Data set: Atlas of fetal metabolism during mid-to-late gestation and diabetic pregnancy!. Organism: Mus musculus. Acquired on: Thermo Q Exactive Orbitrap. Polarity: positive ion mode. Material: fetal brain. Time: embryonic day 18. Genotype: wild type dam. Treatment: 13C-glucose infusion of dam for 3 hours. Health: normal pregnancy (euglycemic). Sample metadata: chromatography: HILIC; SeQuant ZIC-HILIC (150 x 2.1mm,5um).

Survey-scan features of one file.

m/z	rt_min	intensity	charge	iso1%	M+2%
349.0607	9.97	4.5e4	-	-	-
380.1900	9.97	3.2e4	-	-	-
368.0928	9.97	2.9e4	-	-	-
305.1254	9.97	2.5e4	-	-	-
447.0372	9.97	2.3e4	-	-	-
378.1489	9.97	2.2e4	-	-	-
384.0698	9.97	2.2e4	-	-	-
84.0447	9.97	2.1e4	-	-	-
425.0428	9.97	1.7e4	-	-	-
171.0994	9.97	1.6e4	-	-	-
993.3024	9.97	1.3e4	-	-	-
192.0497	10.02	7.4e4	-	-	-
186.9998	10.02	5.8e4	-	-	-
204.0264	10.02	3.3e4	-	-	-
460.1658	10.02	2.8e4	-	-	-
190.0097	10.02	1.7e4	-	-	-
139.0498	10.02	1.5e4	-	-	-
212.1069	10.08	1.2e5	-	-	-
917.2470	10.08	5.4e4	-	-	-
554.1406	10.08	4.5e4	-	-	-
74.0969	10.08	3.6e4	-	-	-
939.2274	10.08	2.4e4	-	-	-
340.0793	10.08	2.2e4	-	-	-
186.1120	10.08	1.3e4	-	-	-
370.2324	10.08	9.8e3	-	-	-
157.0854	10.08	9.2e3	-	-	-
291.0813	10.13	1.3e5	-	-	-
238.0371	10.13	1.2e5	-	-	-
212.0739	10.13	6.3e4	-	-	-
617.1517	10.13	5.3e4	-	-	-
828.2548	10.13	3.9e4	-	-	-
313.0628	10.13	3.6e4	-	-	-
484.1145	10.13	2.0e4	-	-	-
218.1493	10.13	1.2e4	-	-	-
104.0425	10.13	1.2e4	-	-	-
81.0451	10.13	1.2e4	-	-	-
132.0563	10.13	1.1e4	-	-	-
212.0471	10.13	1.0e4	-	-	-
394.1878	10.13	8.9e3	-	-	-
308.0812	10.18	1.1e5	-	-	-
212.0109	10.18	1.1e5	-	-	-
309.1644	10.18	8.7e4	-	-	-
399.1430	10.18	7.5e4	-	-	-
669.0766	10.18	6.6e4	1	52	52
212.1311	10.18	6.3e4	-	-	-
382.1990	10.18	6.2e4	-	-	-
252.1433	10.18	5.5e4	-	-	-
651.1099	10.18	4.1e4	-	-	-
146.1648	10.18	3.5e4	-	-	-
824.2439	10.18	3.0e4	-	-	-
754.1758	10.18	2.5e4	-	-	-
70.5705	10.18	2.1e4	-	-	-
571.5647	10.18	1.8e4	-	-	-
284.0520	10.18	1.5e4	-	-	-
152.0702	10.18	1.4e4	-	-	-
184.0662	10.18	1.2e4	-	-	-
225.1223	10.18	1.1e4	-	-	-
250.0500	10.23	1.0e5	-	-	-
355.0176	10.23	9.9e4	-	-	-
277.1019	10.23	9.8e4	-	-	-
590.0871	10.23	7.8e4	-	-	-
372.0439	10.23	4.3e4	-	-	-
749.0779	10.23	1.9e4	-	-	-
224.1276	10.23	1.3e4	-	-	-
274.1752	10.23	1.3e4	-	-	-
203.1586	10.23	1.2e4	-	-	-
198.1229	10.23	1.2e4	-	-	-
380.0742	10.23	1.1e4	-	-	-
182.0807	10.23	1.1e4	-	-	-
375.2222	10.29	8.9e4	-	-	-
188.1151	10.29	7.9e4	-	-	-
746.0953	10.29	5.7e4	1	39	-
300.1907	10.29	3.9e4	-	-	-
212.1380	10.29	3.8e4	-	-	-
657.1213	10.29	3.8e4	-	-	-
204.1468	10.29	2.8e4	-	-	-
537.0966	10.29	2.7e4	-	-	-
556.1356	10.29	1.4e4	-	-	-
376.9995	10.29	1.3e4	-	-	-
104.0591	10.29	9.4e3	-	-	-
229.1986	10.29	8.6e3	-	-	-
104.1351	10.34	8.7e4	-	-	-
212.1758	10.34	8.4e4	-	-	-
301.1512	10.34	7.6e4	-	-	-
612.1252	10.34	5.7e4	-	-	-
733.1054	10.34	5.3e4	1	31	-
245.0759	10.34	5.2e4	-	-	-
104.0780	10.34	5.0e4	-	-	-
104.0986	10.34	2.2e4	-	-	-
124.0408	10.34	9.6e3	-	-	-
264.1583	10.34	8.9e3	-	-	-
216.1224	10.34	8.1e3	-	-	-
711.1239	10.39	1.3e5	1	27	15
104.1185	10.39	9.6e4	-	-	-
104.1032	10.39	6.6e4	-	-	-
104.0957	10.39	4.0e4	-	-	-
285.0684	10.39	2.7e4	-	-	-
206.1516	10.39	2.1e4	-	-	-
317.1530	10.39	1.2e4	-	-	-
112.0505	10.39	9.6e3	-	-	-
248.0755	10.45	1.2e5	-	-	-
249.0707	10.45	7.3e4	-	-	-
137.9828	10.45	3.5e4	-	-	-
212.0509	10.45	3.1e4	-	-	-
252.9762	10.45	2.5e4	-	-	-
257.9314	10.45	2.2e4	-	-	-
244.0227	10.45	2.2e4	-	-	-
224.9780	10.45	1.6e4	-	-	-
271.0525	10.45	1.5e4	-	-	-
202.9967	10.45	1.1e4	-	-	-
300.9732	10.45	1.1e4	-	-	-
270.0572	10.45	1.1e4	-	-	-
76.0398	10.45	6.7e3	-	-	-
142.9382	10.51	9.8e4	-	-	-
397.1010	10.51	2.5e4	-	-	-
262.8870	10.51	2.4e4	-	-	-
164.9200	10.51	2.4e4	-	-	-
176.9610	10.51	2.0e4	-	-	-
183.9646	10.51	1.6e4	-	-	-
158.9120	10.51	1.5e4	-	-	-
260.0003	10.51	1.4e4	-	-	-
354.0243	10.51	1.2e4	-	-	-
153.0906	10.51	7.6e3	-	-	-
117.1021	10.57	3.1e4	-	-	-
529.9840	10.57	1.6e4	-	-	-
338.0292	10.57	1.2e4	-	-	-
104.1033	10.62	3.9e4	-	-	-
621.9431	10.62	1.3e4	-	-	-
415.2096	10.62	6.8e3	-	-	-
299.2570	10.62	6.5e3	-	-	-
484.9738	10.68	1.4e5	1	11	-
547.9697	10.68	1.2e5	1	24	16
506.9568	10.68	8.6e4	1	13	-
523.9698	10.68	7.7e4	1	21	12
265.1107	10.68	5.6e4	1	13	-
466.0118	10.68	4.7e4	-	-	-
506.9417	10.68	4.2e4	1	26	22
569.9515	10.68	1.9e4	-	-	-
563.9472	10.68	1.7e4	-	-	-
604.9185	10.68	1.5e4	-	-	-
626.9013	10.68	1.3e4	-	-	-
541.9802	10.68	1.1e4	-	-	-
166.1433	10.68	6.8e3	-	-	-
245.1489	10.68	6.2e3	-	-	-
210.0604	10.74	1.8e5	-	-	-
212.0682	10.74	8.0e4	-	-	-
211.0637	10.74	7.5e4	-	-	-
205.1291	10.74	3.2e4	-	-	-
564.9960	10.74	3.1e4	1	26	-
213.0703	10.74	2.8e4	-	-	-
231.9924	10.74	2.2e4	-	-	-
528.9406	10.74	2.1e4	-	-	-
524.9538	10.74	2.0e4	-	-	-
296.0967	10.74	1.7e4	-	-	-
224.0754	10.74	1.2e4	-	-	-
274.0394	10.74	1.2e4	-	-	-
258.0359	10.74	1.2e4	-	-	-
300.0652	10.74	1.2e4	-	-	-
610.0954	10.74	1.0e4	-	-	-
528.9226	10.74	9.5e3	-	-	-
180.0861	10.74	9.1e3	-	-	-
217.0221	10.80	1.8e5	-	-	-
216.0187	10.80	1.6e5	-	-	-
297.0557	10.80	6.3e4	-	-	-
218.0254	10.80	6.1e4	-	-	-
230.9895	10.80	5.6e4	-	-	-
606.0818	10.80	4.5e4	1	50	-
236.9975	10.80	3.2e4	-	-	-
298.0589	10.80	3.1e4	-	-	-
299.0621	10.80	2.9e4	-	-	-
342.2007	10.80	2.8e4	-	-	-
219.0292	10.80	2.6e4	-	-	-
256.0292	10.80	2.5e4	-	-	-
232.9963	10.80	2.3e4	-	-	-
609.0921	10.80	1.6e4	-	-	-
608.0882	10.80	1.5e4	-	-	-
239.0039	10.80	1.3e4	-	-	-
238.0009	10.80	1.3e4	-	-	-
278.0110	10.80	1.3e4	-	-	-
270.1801	10.80	1.1e4	-	-	-
233.9994	10.80	9.2e3	-	-	-
118.0513	10.80	8.3e3	-	-	-
714.5567	10.80	7.6e3	-	-	-
264.0705	10.85	5.4e4	-	-	-
368.0397	10.85	2.5e4	-	-	-
286.0524	10.85	1.8e4	-	-	-
243.0255	10.85	1.3e4	-	-	-
385.0662	10.85	9.8e3	-	-	-
354.0055	10.85	8.8e3	-	-	-
406.1442	10.91	9.5e4	-	-	-
189.1490	10.91	2.7e4	-	-	-
243.1367	10.91	2.3e4	-	-	-
279.1004	10.91	8.5e3	-	-	-
92.0709	10.91	8.2e3	-	-	-
284.1957	10.91	7.5e3	-	-	-
170.1283	10.91	7.0e3	-	-	-
200.1832	10.91	7.0e3	-	-	-
86.0604	10.97	9.7e4	-	-	-
212.1268	10.97	7.2e4	-	-	-
212.1151	10.97	4.1e4	-	-	-
